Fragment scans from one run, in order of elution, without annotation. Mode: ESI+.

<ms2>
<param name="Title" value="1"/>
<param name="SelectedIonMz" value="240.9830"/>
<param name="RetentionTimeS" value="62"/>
<mzs>86.042 102.970 104.912 105.068 106.073 116.907 134.979 162.973 163.953 163.978 164.922 164.967 178.943 180.985 181.986 182.980 198.993 218.120 223.952 239.195 240.987</mzs>
<intensities>7 8 6 17 7 6 6 100 9 8 7 15 5 32 7 6 6 7 6 5 5</intensities>
</ms2>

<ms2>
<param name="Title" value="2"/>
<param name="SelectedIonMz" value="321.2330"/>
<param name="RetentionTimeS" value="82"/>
<mzs>139.045 143.108 154.059 162.974 163.981 164.970 166.966 171.143 180.984 183.102 189.127 216.882 219.171 240.987 241.078 241.985 242.983 243.987 244.977 245.121 245.981 248.014 254.964 256.960 257.155 258.955 258.997 263.894 267.269 283.133 293.118 294.285 300.131 316.225 319.222 319.312</mzs>
<intensities>11 9 10 68 16 14 8 8 15 10 9 11 8 100 9 18 12 8 10 8 9 9 8 8 12 8 11 8 14 8 9 8 8 9 30 9</intensities>
</ms2>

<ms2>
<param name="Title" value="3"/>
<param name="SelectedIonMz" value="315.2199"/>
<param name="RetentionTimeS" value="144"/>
<mzs>109.099 153.055 158.961 162.973 172.094 178.954 180.988 185.114 203.059 209.093 217.924 233.189 237.016 237.886 239.091 239.125 239.997 240.988 248.864 250.947 251.202 256.160 257.977 261.092 265.108 267.195 268.293 273.113 273.925 287.293 288.915 297.231 297.255 298.258 299.248 313.139</mzs>
<intensities>54 40 36 100 67 47 38 54 41 44 67 43 42 55 38 41 42 61 49 56 53 42 43 41 38 45 42 44 39 43 52 53 38 57 46 49</intensities>
</ms2>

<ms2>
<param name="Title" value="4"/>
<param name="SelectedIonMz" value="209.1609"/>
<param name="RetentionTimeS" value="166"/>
<mzs>115.979 122.074 125.991 126.023 133.101 139.088 142.169 145.101 150.091 166.160 167.942 168.144 170.152 173.091 178.056 179.992 186.966 187.120 188.047 189.050 189.982 190.174 195.113 196.093 197.122 197.178 198.135 201.997 207.118 207.151 207.172</mzs>
<intensities>27 39 27 29 36 100 35 26 41 31 36 30 28 28 29 35 27 32 28 27 29 28 27 30 27 34 27 32 28 27 26</intensities>
</ms2>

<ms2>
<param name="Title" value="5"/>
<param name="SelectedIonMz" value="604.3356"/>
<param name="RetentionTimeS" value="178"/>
<mzs>139.096 166.165 214.104 227.104 241.170 274.101 292.175 293.210 306.146 307.244 337.110 367.205 368.148 384.743 411.193 429.149 449.209 451.701 460.166 472.262 475.260 481.141 483.793 497.776 501.203 528.173 537.577 539.304 566.268 567.216 574.815 599.724 601.314 601.356 602.149 602.341</mzs>
<intensities>80 71 71 100 74 65 94 70 68 68 76 70 80 86 74 85 68 82 83 65 65 99 71 89 67 89 74 68 67 71 71 80 76 71 82 80</intensities>
</ms2>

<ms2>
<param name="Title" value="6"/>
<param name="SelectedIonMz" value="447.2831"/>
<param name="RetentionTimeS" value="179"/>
<mzs>97.040 105.071 143.008 168.187 173.124 183.056 195.143 207.157 218.153 219.177 231.133 238.108 256.103 262.186 269.915 299.100 299.142 310.044 317.114 323.146 324.044 327.093 367.941 369.099 369.194 369.259 394.180 399.218 402.173 419.690 426.189 428.205 429.196 445.192 445.323 445.707</mzs>
<intensities>84 90 81 84 66 69 87 68 71 71 71 76 72 85 99 69 66 93 74 74 65 74 75 69 65 76 82 74 71 100 75 71 65 65 65 69</intensities>
</ms2>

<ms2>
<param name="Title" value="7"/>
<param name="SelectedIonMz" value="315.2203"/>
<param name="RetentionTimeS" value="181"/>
<mzs>104.064 105.034 105.067 112.113 132.098 155.103 158.963 161.994 163.110 163.156 173.106 176.080 209.176 225.130 236.164 240.132 240.994 251.174 253.209 266.061 267.006 269.075 274.145 275.060 287.202 287.246 288.248 290.116 295.236 296.158 303.668 306.041 313.170 313.210 313.246 315.224</mzs>
<intensities>5 5 5 6 5 5 9 5 6 6 10 5 6 5 6 7 7 5 6 5 7 6 12 5 9 30 5 5 5 5 5 6 7 21 11 100</intensities>
</ms2>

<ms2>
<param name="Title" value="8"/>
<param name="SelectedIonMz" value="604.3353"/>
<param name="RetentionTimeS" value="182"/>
<mzs>152.954 165.102 167.084 199.110 227.103 257.091 310.195 325.088 331.691 357.731 403.268 412.225 414.710 438.146 440.221 449.762 450.736 459.243 466.789 467.275 467.314 485.216 490.781 497.785 498.286 508.849 520.575 533.813 534.383 541.320 546.816 550.326 563.854 572.347 587.287 596.335</mzs>
<intensities>43 44 43 100 75 54 59 48 44 43 48 45 44 44 100 44 68 43 45 48 46 44 45 75 52 57 49 81 44 50 46 47 44 74 42 69</intensities>
</ms2>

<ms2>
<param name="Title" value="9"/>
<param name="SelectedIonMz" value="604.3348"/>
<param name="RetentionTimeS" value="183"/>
<mzs>153.101 199.111 220.931 245.096 260.128 304.171 317.142 322.198 343.732 367.151 380.138 384.141 396.305 401.273 425.352 433.277 442.263 447.725 452.293 465.792 479.250 481.279 501.835 506.254 514.716 516.800 523.782 525.196 533.859 547.329 561.164 571.308 572.358 595.838 596.344 602.322</mzs>
<intensities>62 73 44 77 46 56 61 45 46 47 44 46 49 47 51 45 45 45 46 83 49 53 48 58 46 46 56 45 50 57 45 49 49 68 100 48</intensities>
</ms2>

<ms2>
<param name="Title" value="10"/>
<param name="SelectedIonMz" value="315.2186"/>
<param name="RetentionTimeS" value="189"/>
<mzs>105.071 113.093 120.983 121.066 123.125 142.089 148.122 153.053 158.964 159.140 169.139 172.886 173.111 175.113 182.973 196.070 213.959 222.199 224.254 228.145 239.141 240.170 248.896 260.129 262.029 263.106 269.096 272.962 279.159 281.171 286.262 287.258 288.260 294.934 299.160 313.211</mzs>
<intensities>21 23 21 22 29 24 34 26 38 24 22 29 24 24 24 25 25 22 31 27 22 24 22 23 29 22 23 26 24 22 31 29 25 27 23 100</intensities>
</ms2>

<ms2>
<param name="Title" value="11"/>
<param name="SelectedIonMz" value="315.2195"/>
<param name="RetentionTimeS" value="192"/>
<mzs>102.047 102.094 105.032 147.958 149.037 158.961 166.093 170.124 179.109 186.922 210.093 210.124 227.958 235.129 239.131 240.114 240.142 245.065 246.119 255.117 256.097 272.052 272.268 278.065 288.171 293.947 297.990 313.208</mzs>
<intensities>40 43 37 37 34 36 33 45 34 32 37 34 30 33 70 30 38 33 43 30 30 33 29 30 43 39 29 100</intensities>
</ms2>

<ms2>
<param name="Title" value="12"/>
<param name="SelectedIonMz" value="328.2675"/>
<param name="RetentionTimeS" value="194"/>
<mzs>111.089 115.964 117.053 132.079 139.124 146.095 148.112 151.077 153.141 168.175 173.111 173.137 174.058 174.113 184.208 204.178 205.180 213.112 230.178 251.196 278.125 283.105 285.280 286.317 291.189 301.266 302.273 310.114 311.079 326.190 326.257 326.308</mzs>
<intensities>19 23 17 54 100 17 74 22 20 19 17 27 22 18 16 49 17 17 16 18 17 17 40 24 17 89 19 19 18 16 24 21</intensities>
</ms2>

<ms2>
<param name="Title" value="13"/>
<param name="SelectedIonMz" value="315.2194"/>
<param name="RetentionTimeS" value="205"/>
<mzs>121.112 125.060 162.964 172.105 193.158 197.131 214.916 225.107 230.958 231.966 234.925 235.077 237.022 237.102 237.153 240.982 241.053 251.203 266.978 269.187 270.253 272.867 273.133 277.071 281.197 283.123 285.166 286.195 294.954 295.197 299.165 299.976 300.117 313.165 313.209</mzs>
<intensities>29 36 27 37 24 29 19 23 23 20 27 30 23 23 34 22 24 25 26 20 27 25 38 21 25 30 22 23 30 26 27 26 23 30 100</intensities>
</ms2>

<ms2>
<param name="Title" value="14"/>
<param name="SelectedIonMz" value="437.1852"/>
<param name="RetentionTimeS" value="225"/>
<mzs>168.955 188.924 190.929 238.864 242.148 274.869 282.905 296.929 310.149 312.013 329.104 329.198 330.170 340.047 346.725 350.020 357.906 361.170 375.211 378.971 385.813 390.164 406.990 413.172 422.185 434.292 435.275 435.488</mzs>
<intensities>32 38 28 32 33 36 39 28 37 31 32 28 30 35 32 35 35 29 33 27 32 38 29 27 38 100 62 28</intensities>
</ms2>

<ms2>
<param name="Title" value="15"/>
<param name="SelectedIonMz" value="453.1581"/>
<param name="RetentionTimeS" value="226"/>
<mzs>129.988 173.153 175.107 193.977 217.199 221.233 222.107 233.223 237.221 239.165 288.979 303.921 313.020 318.192 331.260 333.103 333.135 334.226 342.124 344.410 349.213 355.114 366.115 374.225 374.968 375.882 378.995 391.872 394.204 403.310 403.346 408.244 413.261 433.327 451.240 451.287</mzs>
<intensities>43 33 29 33 46 34 34 33 37 39 28 38 28 31 33 32 35 29 33 35 31 35 45 40 42 35 29 32 32 50 34 30 100 33 44 34</intensities>
</ms2>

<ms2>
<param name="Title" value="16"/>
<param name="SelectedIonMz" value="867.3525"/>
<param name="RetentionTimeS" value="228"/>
<mzs>133.980 327.399 358.268 437.192 438.205 446.135 449.006 451.236 453.170 454.170 454.767 455.168 456.727 467.151 476.206 520.853 523.003 586.834 603.908 618.194 637.728 653.490 661.328 663.217 692.727 735.389 790.338 794.803 800.018 806.793 836.433 865.307</mzs>
<intensities>5 6 4 7 4 7 4 5 100 19 5 23 5 4 4 5 6 5 5 6 5 4 6 5 5 6 4 5 4 5 7 5</intensities>
</ms2>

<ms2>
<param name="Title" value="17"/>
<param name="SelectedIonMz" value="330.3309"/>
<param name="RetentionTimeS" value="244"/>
<mzs>137.134 145.062 151.075 215.136 219.905 222.911 227.955 232.928 251.196 253.140 260.112 266.256 267.931 269.063 269.232 270.950 282.972 289.168 296.223 312.098 313.174 314.292 315.150 328.231 330.335</mzs>
<intensities>8 9 9 7 7 9 7 8 9 7 7 7 7 8 7 6 10 6 6 8 6 7 7 7 100</intensities>
</ms2>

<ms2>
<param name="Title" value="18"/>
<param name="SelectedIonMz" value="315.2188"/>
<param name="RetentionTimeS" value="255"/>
<mzs>107.965 121.101 136.973 149.057 168.986 178.162 186.958 230.749 233.007 237.187 245.220 249.222 251.203 252.972 254.008 260.134 268.234 275.037 299.242 313.207 313.319</mzs>
<intensities>36 37 34 57 37 28 31 41 36 32 39 29 22 43 36 40 28 28 35 100 28</intensities>
</ms2>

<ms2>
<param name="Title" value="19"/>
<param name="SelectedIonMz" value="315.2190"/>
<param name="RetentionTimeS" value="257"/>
<mzs>105.032 105.067 113.061 147.982 149.056 156.945 158.959 160.990 164.152 193.158 209.119 211.150 211.922 223.060 224.054 230.955 235.129 239.098 251.198 253.096 255.094 258.187 260.141 272.058 281.177 289.060 290.229 299.252 305.102 313.163 313.215</mzs>
<intensities>29 25 42 30 25 31 23 31 26 29 27 29 27 26 23 26 25 27 31 29 36 37 28 23 29 32 27 32 32 31 100</intensities>
</ms2>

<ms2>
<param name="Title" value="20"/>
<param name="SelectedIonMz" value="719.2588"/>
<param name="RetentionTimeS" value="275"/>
<mzs>158.961 171.015 189.050 242.926 319.226 324.220 330.214 377.265 413.273 431.159 449.196 477.223 479.216 502.933 504.214 567.249 572.251 585.379 597.265 598.287 607.278 611.281 612.059 626.864 627.362 629.652 639.116 647.254 651.517 653.424 655.219 656.816 675.058 701.269 706.307 712.950</mzs>
<intensities>72 75 60 71 71 62 58 65 71 74 62 66 88 63 98 66 63 68 63 62 57 63 58 91 63 58 62 74 69 91 58 69 68 100 74 82</intensities>
</ms2>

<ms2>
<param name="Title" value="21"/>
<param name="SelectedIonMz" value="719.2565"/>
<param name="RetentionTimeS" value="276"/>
<mzs>329.220 333.149 333.284 344.229 374.202 377.887 383.163 413.269 432.175 463.077 490.182 494.815 524.260 533.225 560.255 562.985 573.210 573.270 579.131 598.247 602.905 627.236 628.239 638.215 639.845 640.787 647.246 655.233 656.224 662.162 674.207 679.174 691.227 701.249 702.254 715.928</mzs>
<intensities>57 73 57 69 73 54 67 60 60 63 54 70 59 60 54 60 59 59 60 57 54 94 100 63 74 61 77 66 96 74 64 74 54 89 70 84</intensities>
</ms2>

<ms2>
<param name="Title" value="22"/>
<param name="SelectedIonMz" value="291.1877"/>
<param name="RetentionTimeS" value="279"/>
<mzs>73.000 125.151 136.971 140.107 144.097 146.001 146.118 147.119 152.947 156.101 158.122 158.956 160.134 161.131 176.977 178.053 211.112 216.182 220.938 225.964 229.110 232.903 249.945 257.059 261.195 270.956 271.035 273.217 274.223 274.901 283.109 289.134 289.219</mzs>
<intensities>11 15 11 10 10 14 10 10 12 8 11 10 100 11 12 10 12 11 8 12 11 13 13 9 10 9 11 36 9 13 10 12 13</intensities>
</ms2>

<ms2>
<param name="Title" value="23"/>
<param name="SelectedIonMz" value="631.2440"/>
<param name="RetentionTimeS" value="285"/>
<mzs>162.994 226.953 247.035 283.042 288.926 293.998 331.191 331.242 369.241 376.867 409.234 416.992 424.901 430.910 450.226 469.917 472.937 477.136 508.247 509.255 509.874 510.266 524.290 531.242 537.255 538.244 541.350 547.129 549.291 564.427 579.395 582.302 583.364 590.040 602.246 629.240</mzs>
<intensities>34 34 34 49 36 34 43 37 40 35 36 45 37 47 45 41 40 39 73 100 36 85 56 35 96 37 41 36 51 37 39 37 39 39 47 70</intensities>
</ms2>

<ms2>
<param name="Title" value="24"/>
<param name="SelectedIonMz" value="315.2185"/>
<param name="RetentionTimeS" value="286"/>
<mzs>134.987 139.073 152.070 155.089 166.959 177.101 184.098 224.057 225.983 231.123 232.956 237.102 237.191 238.990 240.207 245.065 250.897 251.146 252.903 256.151 266.978 267.124 269.129 281.141 285.929 296.294 312.183 313.210 313.256</mzs>
<intensities>34 36 31 31 42 37 43 33 32 40 42 34 28 29 28 33 35 28 37 28 31 35 31 40 35 23 30 100 68</intensities>
</ms2>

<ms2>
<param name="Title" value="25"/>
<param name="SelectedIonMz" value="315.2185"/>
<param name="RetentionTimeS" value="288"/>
<mzs>95.082 113.097 125.060 137.097 153.053 158.962 173.132 177.130 183.140 189.108 203.105 215.054 230.112 231.115 241.056 249.059 252.188 267.127 276.164 285.125 295.159 296.254 297.180 313.143 313.174 313.213</mzs>
<intensities>33 35 35 30 39 33 29 42 39 32 50 31 29 43 48 29 47 51 37 29 37 33 34 36 30 100</intensities>
</ms2>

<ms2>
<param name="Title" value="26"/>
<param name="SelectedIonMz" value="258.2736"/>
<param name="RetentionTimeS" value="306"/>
<mzs>101.947 111.041 123.083 125.990 129.984 145.129 152.950 154.935 164.002 173.117 174.013 174.160 176.950 180.140 189.169 198.976 207.143 207.995 219.934 236.994 239.147 240.266 243.028 244.156 250.059 256.265 256.297</mzs>
<intensities>32 32 35 40 36 45 43 42 47 39 32 34 36 33 43 35 47 34 31 40 41 33 32 41 43 100 100</intensities>
</ms2>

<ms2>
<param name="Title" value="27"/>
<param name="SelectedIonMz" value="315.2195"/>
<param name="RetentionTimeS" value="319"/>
<mzs>145.100 149.059 167.958 187.180 189.097 195.099 206.960 214.917 220.083 245.058 251.225 257.129 258.287 276.008 312.330 313.180 313.212</mzs>
<intensities>26 37 21 25 22 20 21 21 23 17 18 19 25 20 18 28 100</intensities>
</ms2>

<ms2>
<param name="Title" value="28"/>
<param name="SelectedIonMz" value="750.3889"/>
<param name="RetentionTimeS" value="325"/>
<mzs>109.102 114.054 123.120 131.048 133.104 133.983 137.094 149.066 165.166 166.162 175.168 193.158 230.145 262.220 303.100 321.956 371.044 378.190 379.184 391.353 413.263 425.143 514.744 546.922 566.230 570.344 571.349 572.056 572.351 588.356 589.353 605.837 701.756 702.927 734.397 750.397</mzs>
<intensities>4 6 4 3 3 4 4 3 4 3 3 4 4 8 4 3 4 13 3 3 4 4 3 4 3 100 38 3 10 7 4 3 4 3 4 3</intensities>
</ms2>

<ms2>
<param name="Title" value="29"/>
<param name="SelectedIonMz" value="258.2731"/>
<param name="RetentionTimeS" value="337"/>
<mzs>95.086 103.074 123.118 131.082 149.044 162.969 172.019 179.963 182.016 189.168 190.169 191.064 194.136 207.175 210.951 212.953 218.945 219.095 219.936 233.010 237.970 238.188 239.985 240.070 256.261 256.300</mzs>
<intensities>46 31 37 33 38 35 32 27 25 25 26 27 31 30 27 42 27 31 27 25 27 34 35 30 84 100</intensities>
</ms2>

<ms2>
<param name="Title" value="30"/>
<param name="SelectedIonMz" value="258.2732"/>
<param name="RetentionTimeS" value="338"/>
<mzs>99.118 123.118 140.136 152.935 162.167 178.176 189.170 192.992 202.196 205.101 217.928 227.124 232.926 238.035 240.276 240.973 256.269 256.300</mzs>
<intensities>21 23 27 22 18 18 28 22 19 33 19 25 17 20 27 25 43 100</intensities>
</ms2>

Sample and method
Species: Cyanobacteria
Instrument: maXis
Preparation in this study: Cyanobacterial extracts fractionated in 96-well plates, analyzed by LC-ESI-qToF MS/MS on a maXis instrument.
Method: LC-ESI-qToF MS/MS, maXis
Title: Cyanobacteria
